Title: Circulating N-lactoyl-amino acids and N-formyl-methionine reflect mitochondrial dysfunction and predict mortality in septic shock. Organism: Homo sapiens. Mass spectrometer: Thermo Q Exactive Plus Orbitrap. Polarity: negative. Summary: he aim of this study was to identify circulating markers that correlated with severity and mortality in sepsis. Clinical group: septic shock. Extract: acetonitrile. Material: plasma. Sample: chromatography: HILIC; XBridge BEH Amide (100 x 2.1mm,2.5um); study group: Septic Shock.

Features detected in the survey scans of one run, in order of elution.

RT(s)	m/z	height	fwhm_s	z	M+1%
440	165.040	1.7e5	119	-	-
440	190.931	4.6e4	12	-	-
441	195.051	6.2e5	111	-	-
441	213.002	8.1e4	77	-	-
442	149.045	3.8e4	96	-	-
446	270.943	4.9e4	54	-	-
448	246.981	2.8e5	60	-	-
448	274.141	4.5e4	10	-	-
448	273.891	3.8e4	33	-	-
448	384.951	3.0e4	54	-	-
449	263.013	1.3e5	56	-	-
449	175.025	3.2e4	117	-	-
451	141.023	3.2e4	19	-	-
453	665.215	3.1e4	9	-	-
454	167.021	1.6e5	98	-	-
454	283.139	4.5e4	11	-	-
454	144.976	4.2e4	189	-	-
454	223.118	3.7e4	10	-	-
454	116.960	3.4e4	155	-	-
454	141.011	3.3e4	23	-	-
455	201.136	3.3e5	11	1	8
455	100.986	2.3e5	305	-	-
455	295.005	5.9e4	75	-	-
457	135.030	4.4e5	116	-	-
457	204.971	2.0e5	57	-	-
457	165.019	5.8e4	370	-	-
457	352.946	3.3e4	51	-	-
458	302.948	6.3e4	52	-	-
459	134.047	6.5e4	42	-	-
459	190.933	3.3e4	10	-	-
460	364.961	1.0e5	45	-	-
463	286.974	9.9e4	57	-	-
463	180.952	4.0e4	59	-	-
466	181.010	5.5e5	297	-	-
466	411.043	6.2e4	132	-	-
466	182.989	5.9e4	62	-	-
466	196.984	5.7e4	243	-	-
466	344.959	5.4e4	52	-	-
467	183.016	5.6e4	93	-	-
467	204.913	4.5e4	55	-	-
467	216.919	3.5e4	115	-	-
469	320.914	3.3e4	37	-	-
471	433.026	3.9e4	111	-	-
472	328.985	1.0e5	57	-	-
472	345.015	6.1e4	52	-	-
472	360.935	3.7e4	27	-	-
472	182.013	3.0e4	241	-	-
472	387.027	2.9e4	45	-	-
473	282.958	2.2e5	49	-	-
473	262.955	1.1e5	56	-	-
473	380.935	6.3e4	40	-	-
473	200.955	5.8e4	46	-	-
473	118.952	5.1e4	235	-	-
473	116.973	4.8e4	50	-	-
473	368.976	4.3e4	45	-	-
473	278.932	3.5e4	36	-	-
473	310.979	3.4e4	108	-	-
473	278.987	3.0e4	55	-	-
473	141.011	2.9e4	64	-	-
475	410.987	3.9e4	50	-	-
476	220.945	1.2e5	55	-	-
476	142.996	7.0e4	81	-	-
477	446.965	3.5e4	42	-	-
479	116.929	6.6e5	100	-	-
479	298.932	1.1e5	46	-	-
480	187.120	7.8e4	11	-	-
480	292.892	2.8e4	40	-	-
482	213.086	8.6e4	16	-	-
482	216.135	4.8e4	15	-	-
482	419.114	4.7e4	14	-	-
484	255.108	7.6e5	15	1	8
484	277.090	1.9e5	14	-	-
484	305.048	1.5e5	21	-	-
484	359.093	5.9e4	14	-	-
484	451.201	5.3e4	10	-	-
484	391.041	5.1e4	15	-	-
484	397.048	4.2e4	10	-	-
484	231.063	3.6e4	15	-	-
484	171.075	3.3e4	30	-	-
484	235.079	2.9e4	14	-	-
485	154.062	6.3e5	55	-	-
485	293.063	2.5e5	15	1	8
485	195.086	2.5e5	14	1	9
485	369.198	1.7e5	11	1	14
485	271.082	1.7e5	16	-	-
485	337.111	1.3e5	15	1	10
485	375.067	1.1e5	12	-	-
485	174.102	7.3e4	14	-	-
485	178.060	5.2e4	12	-	-
485	104.036	4.7e4	76	-	-
485	327.177	4.3e4	10	-	-
485	413.023	3.9e4	14	-	-
485	467.175	3.5e4	12	-	-
486	193.035	9.9e4	77	-	-
486	347.216	7.4e4	10	-	-
486	156.078	6.0e4	14	-	-
486	198.991	2.9e4	76	-	-
487	147.041	4.1e4	82	-	-
487	353.085	3.1e4	20	-	-
488	154.062	7.1e5	16	1	7
488	182.032	4.0e5	216	1	7
488	155.046	1.6e5	87	-	-
488	72.993	8.9e4	489	-	-
488	299.170	4.8e4	22	-	-
488	487.177	3.3e4	12	-	-
488	355.208	2.8e4	6	-	-
490	146.102	7.5e5	12	1	3
490	313.186	1.5e5	16	1	15
490	341.192	1.4e5	11	1	17
490	189.125	1.4e5	12	-	-
490	107.046	1.1e5	77	-	-
490	118.051	7.3e4	36	-	-
490	325.162	5.2e4	14	-	-
490	423.195	4.3e4	11	-	-
490	385.017	3.9e4	21	-	-
490	397.042	3.5e4	32	-	-
490	221.031	3.3e4	36	-	-
490	309.037	3.1e4	17	-	-
490	203.057	3.1e4	24	-	-
490	178.072	2.9e4	53	-	-
491	319.064	8.0e5	16	1	9
491	265.057	1.9e5	17	-	-
491	333.079	1.1e5	9	-	-
491	313.089	9.1e4	14	-	-
491	131.046	7.9e4	75	-	-
491	229.081	5.0e4	20	-	-
491	309.105	4.9e4	19	-	-
491	279.073	4.9e4	10	-	-
491	139.026	4.9e4	89	-	-
491	196.054	4.7e4	31	-	-
491	143.035	4.4e4	143	-	-
491	95.981	4.2e4	100	-	-
491	241.117	4.1e4	15	-	-
491	243.075	4.1e4	19	-	-
491	361.111	4.1e4	12	-	-
491	327.201	4.0e4	10	-	-
491	127.015	3.2e4	480	-	-
491	251.041	3.0e4	34	-	-
491	199.106	2.9e4	11	-	-
492	185.091	1.8e5	17	-	-
492	267.094	9.8e4	16	-	-
492	331.100	5.8e4	12	-	-
492	241.086	3.4e4	20	-	-
493	247.166	3.9e4	11	-	-
493	191.108	3.6e4	19	-	-
493	349.097	3.6e4	21	-	-
496	123.902	3.3e4	145	-	-
497	227.102	2.6e5	27	-	-
497	347.060	7.0e4	22	-	-
497	333.066	3.1e4	19	-	-
502	294.179	3.5e4	213	-	-
502	161.093	3.4e4	26	-	-
502	234.921	2.9e4	72	-	-
505	198.918	4.2e4	282	-	-
515	173.130	2.5e5	11	1	9
515	347.095	3.1e4	10	-	-
517	200.945	3.6e4	179	-	-
517	114.936	3.4e4	205	-	-
518	191.011	1.2e5	37	-	-
518	270.943	3.1e4	104	-	-
520	91.030	2.1e5	5	-	-
522	136.962	2.9e4	34	-	-
525	191.050	3.2e4	52	-	-
529	191.034	3.3e4	78	-	-
530	91.030	2.1e5	20	-	-
530	248.023	5.5e4	57	-	-
530	190.018	3.5e4	83	-	-
531	88.988	2.4e5	35	-	-
532	191.011	1.5e5	29	-	-
532	194.027	2.9e4	73	-	-
534	191.108	5.2e4	9	-	-
534	190.931	4.5e4	13	-	-
534	323.146	3.4e4	22	-	-
535	130.041	3.2e4	235	-	-
540	425.998	2.4e5	69	1	15
540	344.017	1.1e5	60	-	-
540	508.001	8.8e4	69	-	-
540	464.957	3.2e4	39	-	-
541	112.040	1.0e5	140	-	-
541	485.936	8.4e4	69	-	-
541	479.928	3.7e4	44	-	-
541	86.001	3.6e4	50	-	-
541	523.975	3.1e4	73	-	-
543	294.994	1.8e5	53	-	-
543	191.012	1.6e5	33	-	-
544	91.030	2.1e5	33	-	-
544	343.973	1.3e5	56	-	-
544	465.990	6.8e4	67	-	-
544	543.968	5.1e4	69	-	-
544	293.997	4.9e4	60	-	-
544	344.023	4.8e4	56	-	-
544	483.946	2.9e4	53	-	-
548	343.003	1.2e5	60	-	-
548	461.965	1.1e5	71	-	-
548	710.979	6.0e4	43	1	36
548	590.005	4.2e4	48	-	-
548	625.971	2.9e4	77	-	-
549	346.000	3.2e5	59	-	-
549	103.920	3.2e4	53	-	-
550	191.013	1.3e5	32	-	-
550	688.997	6.2e4	38	-	-
551	88.988	2.4e5	77	-	-
551	463.954	2.1e5	70	-	-
551	191.011	1.5e5	43	-	-
551	300.005	6.6e4	44	-	-
551	190.932	4.1e4	47	-	-
551	561.931	3.5e4	52	-	-
551	190.991	3.0e4	55	-	-
551	477.939	2.9e4	66	-	-
555	116.929	6.8e5	11	-	-
555	190.036	2.3e5	82	-	-
555	344.013	8.1e4	47	-	-
555	177.040	4.2e4	477	-	-
556	583.913	5.5e4	70	-	-
556	204.033	2.9e4	34	-	-
558	273.891	6.3e4	83	-	-
558	567.939	4.7e4	67	-	-
559	372.971	3.7e4	50	-	-
559	504.012	3.0e4	73	-	-
562	191.039	2.9e4	24	-	-
563	78.959	5.1e5	267	-	-
564	116.929	8.0e5	14	-	-
569	200.986	1.7e5	141	-	-
569	98.949	3.7e4	120	-	-
572	126.905	4.1e4	239	-	-
587	91.030	2.1e5	83	-	-
589	191.108	3.6e4	44	-	-
590	191.012	7.6e4	42	-	-
595	439.033	3.0e4	98	-	-
603	273.883	3.8e4	78	-	-
603	172.950	2.9e4	60	-	-
605	191.013	5.2e4	27	-	-
609	288.909	4.7e4	84	-	-
611	328.984	7.3e4	223	-	-
615	82.954	3.5e4	190	-	-
615	320.914	3.0e4	205	-	-
628	360.935	4.5e4	189	-	-
631	276.950	3.9e4	217	-	-
633	172.951	3.0e4	40	-	-
635	278.000	3.9e4	96	-	-
639	248.987	2.8e4	172	-	-
643	119.035	6.4e5	448	-	-
643	122.025	6.1e4	43	-	-
646	247.990	5.1e4	94	-	-
655	340.924	3.3e4	99	-	-
659	223.020	1.8e5	380	-	-
659	364.961	8.3e4	201	-	-
660	282.958	1.9e5	255	-	-
660	91.030	1.6e5	26	-	-
661	345.015	6.1e4	134	-	-
663	278.932	6.1e4	217	-	-
664	305.023	9.4e4	260	-	-
664	380.935	5.7e4	242	-	-
665	256.950	6.2e4	247	-	-
665	172.951	3.2e4	57	-	-
668	260.976	2.4e5	270	1	5
669	298.932	1.1e5	255	-	-
669	198.984	3.6e4	250	-	-
669	446.964	3.1e4	195	-	-
671	178.973	6.2e5	283	1	3
676	191.011	5.8e4	14	-	-
676	276.895	3.6e4	179	-	-
677	216.929	1.2e5	306	-	-
678	246.950	7.1e4	224	-	-
680	194.946	1.0e5	308	-	-
685	196.910	3.0e4	137	-	-
686	91.030	1.5e5	27	-	-
689	122.025	5.8e4	14	-	-
694	314.905	4.1e4	249	-	-
694	254.913	3.9e4	122	-	-
695	175.947	3.0e4	231	-	-
697	336.888	3.0e4	207	-	-
698	122.025	5.9e4	10	-	-
702	174.947	5.0e5	318	-	-
702	176.936	4.2e4	245	-	-
703	103.040	5.0e5	469	-	-
703	350.861	5.7e4	234	1	23
707	191.011	6.3e4	53	-	-
708	387.026	3.3e4	221	-	-
716	172.951	3.0e4	38	-	-
721	234.914	9.2e4	132	-	-
727	91.030	1.5e5	30	-	-
732	77.016	4.0e4	345	-	-
741	191.012	6.0e4	64	-	-
744	344.005	6.4e4	220	-	-
749	191.012	5.8e4	41	-	-
750	91.030	1.2e5	17	-	-
752	252.924	1.8e5	182	-	-
752	330.902	4.9e4	118	-	-
752	312.891	4.9e4	113	-	-
759	105.047	6.4e4	448	-	-
761	91.030	1.1e5	5	-	-
767	191.011	5.2e4	13	-	-
773	91.030	1.2e5	16	-	-
774	172.952	3.0e4	58	-	-
782	173.957	4.9e5	231	-	-
782	91.030	1.1e5	13	-	-
798	91.030	1.1e5	8	-	-
807	173.957	5.6e5	34	-	-
812	91.030	1.2e5	17	-	-
813	273.891	1.1e5	45	-	-
813	255.881	4.0e4	50	-	-
819	172.950	4.5e4	49	-	-
820	135.030	8.0e4	21	-	-
821	91.030	1.2e5	9	-	-
821	191.013	3.1e4	20	-	-
825	92.975	3.8e4	470	-	-
829	91.030	1.3e5	11	-	-
830	173.957	6.4e5	16	-	-
838	234.976	1.7e5	168	-	-
840	236.971	4.6e4	139	-	-
841	91.030	1.3e5	5	-	-
846	293.176	4.1e5	10	1	17
846	467.141	6.4e4	9	1	29
849	141.020	4.1e4	7	-	-
851	265.148	1.8e5	4	-	-
851	269.212	3.2e4	5	-	-
853	311.169	2.1e5	4	-	-
853	227.202	1.3e5	8	-	-
853	241.217	8.4e4	5	-	-
853	122.025	8.0e4	161	-	-
853	246.958	4.4e4	85	-	-
853	297.244	4.3e4	5	-	-
853	271.228	3.9e4	4	-	-
853	253.217	3.6e4	5	-	-
854	91.030	4.4e5	9	-	-
854	325.184	2.3e5	5	1	19
854	339.200	1.1e5	7	-	-
854	281.249	9.2e4	5	-	-
854	116.025	7.5e4	9	-	-
854	269.249	5.4e4	8	-	-
854	130.061	4.0e4	265	-	-
854	299.259	3.5e4	5	-	-
855	130.041	1.1e5	10	-	-
855	120.057	1.0e5	17	-	-
855	134.047	7.4e4	31	-	-
855	132.057	7.2e4	16	-	-
855	235.122	5.5e4	6	-	-
855	221.155	4.1e4	8	-	-
855	157.006	3.5e4	77	-	-
857	118.041	1.6e5	17	-	-
857	220.971	1.4e5	110	-	-
857	352.213	1.2e5	8	1	23
857	144.057	8.3e4	9	-	-
857	222.968	5.5e4	111	-	-
857	292.192	3.9e4	6	-	-
857	181.052	3.3e4	9	-	-
858	227.005	6.9e5	107	-	-
858	167.983	1.2e5	77	-	-
858	142.041	8.3e4	12	-	-
858	229.002	5.2e4	72	-	-
858	156.057	4.5e4	9	-	-
858	117.046	3.5e4	13	-	-
859	228.005	6.3e4	68	-	-
861	214.969	5.2e4	102	-	-
861	330.990	3.8e4	43	-	-
861	268.902	3.1e4	89	-	-
861	306.925	2.9e4	65	-	-
862	304.928	1.8e5	72	-	-
862	244.961	1.7e5	74	-	-
862	328.984	4.5e4	31	-	-
863	391.289	9.7e4	9	-	-
863	336.964	8.3e4	52	-	-
863	172.950	6.6e4	44	-	-
863	358.946	3.8e4	48	-	-
864	168.981	9.4e4	61	-	-
864	329.031	6.2e4	47	-	-
866	294.943	3.0e4	85	-	-
867	285.990	9.8e4	55	-	-
867	262.955	7.4e4	56	-	-
867	105.047	3.1e4	51	-	-
868	246.981	1.6e5	52	-	-
868	196.984	4.9e4	56	-	-
868	305.927	4.0e4	62	-	-
868	352.937	3.1e4	56	-	-
868	167.987	3.0e4	58	-	-
868	330.956	2.9e4	52	-	-
870	181.010	4.1e5	55	1	5
870	292.946	3.0e5	127	-	-
870	233.924	1.7e5	128	1	14
870	189.089	4.5e4	18	-	-
870	286.974	4.4e4	49	-	-
870	268.998	3.6e4	52	-	-
870	328.958	3.1e4	61	-	-
871	233.978	1.1e5	129	1	25
872	302.948	3.0e4	55	-	-
874	196.903	8.5e4	248	-	-
874	172.951	6.6e4	43	-	-
874	293.945	4.6e4	119	-	-
875	174.962	1.4e5	100	-	-
880	313.053	8.9e4	35	-	-
880	164.012	3.5e4	48	-	-
881	381.977	4.8e4	56	-	-
883	315.042	9.2e5	48	-	-
883	256.961	2.2e5	57	-	-
883	248.987	1.1e5	56	-	-
883	257.016	1.0e5	56	-	-
883	198.991	9.7e4	64	-	-
883	364.889	5.3e4	114	-	-
884	174.955	6.3e5	124	-	-
